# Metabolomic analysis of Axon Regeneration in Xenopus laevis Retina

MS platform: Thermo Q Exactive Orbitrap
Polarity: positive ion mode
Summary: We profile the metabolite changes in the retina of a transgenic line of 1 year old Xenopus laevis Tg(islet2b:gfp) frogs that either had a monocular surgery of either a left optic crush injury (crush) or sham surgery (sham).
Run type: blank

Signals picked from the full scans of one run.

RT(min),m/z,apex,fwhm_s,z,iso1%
5.35,224.1753,2.3e4,9,-,-
5.35,512.9159,2.3e4,7,-,-
5.35,356.2844,2.3e4,10,-,-
5.35,437.2349,2.2e4,7,-,-
5.35,403.0813,2.1e4,9,-,-
5.35,303.1770,2.1e4,4,-,-
5.35,493.3126,2.0e4,9,-,-
5.35,369.2968,2.0e4,6,-,-
5.35,537.3386,1.9e4,4,-,-
5.35,120.9821,1.9e4,10,-,-
5.35,227.2225,1.9e4,11,-,-
5.35,507.3284,1.9e4,8,-,-
5.35,551.3542,1.9e4,4,-,-
5.41,106.0865,2.1e5,4,-,-
5.41,90.0918,1.7e5,3,-,-
5.41,100.1124,1.5e5,3,-,-
5.41,88.1125,1.2e5,4,-,-
5.41,75.0940,4.3e4,3,-,-
5.41,103.1313,3.3e4,3,-,-
5.41,69.0454,2.0e4,10,-,-
5.42,104.1073,1.4e5,4,-,-
5.42,97.0764,9.5e4,4,-,-
5.42,85.0765,4.1e4,4,-,-
5.46,279.0646,8.5e4,8,-,-
5.46,106.0396,2.5e4,11,-,-
5.48,81.0453,2.9e5,6,-,-
5.50,337.1457,3.0e5,6,1,20
5.50,213.1094,2.9e5,5,1,8
5.50,129.1386,2.9e5,5,1,7
5.50,255.1562,2.7e5,5,1,12
5.50,187.0938,2.6e5,4,1,6
5.50,172.9795,2.4e5,5,-,-
5.50,265.1443,2.0e5,5,1,11
5.50,196.2058,2.0e5,5,1,14
5.50,118.1228,1.7e5,5,-,-
5.50,229.1407,1.7e5,5,1,10
5.50,173.0783,1.7e5,4,-,-
5.50,182.1901,1.6e5,5,1,13
5.50,251.1849,1.6e5,5,1,11
5.50,222.1697,1.4e5,5,1,10
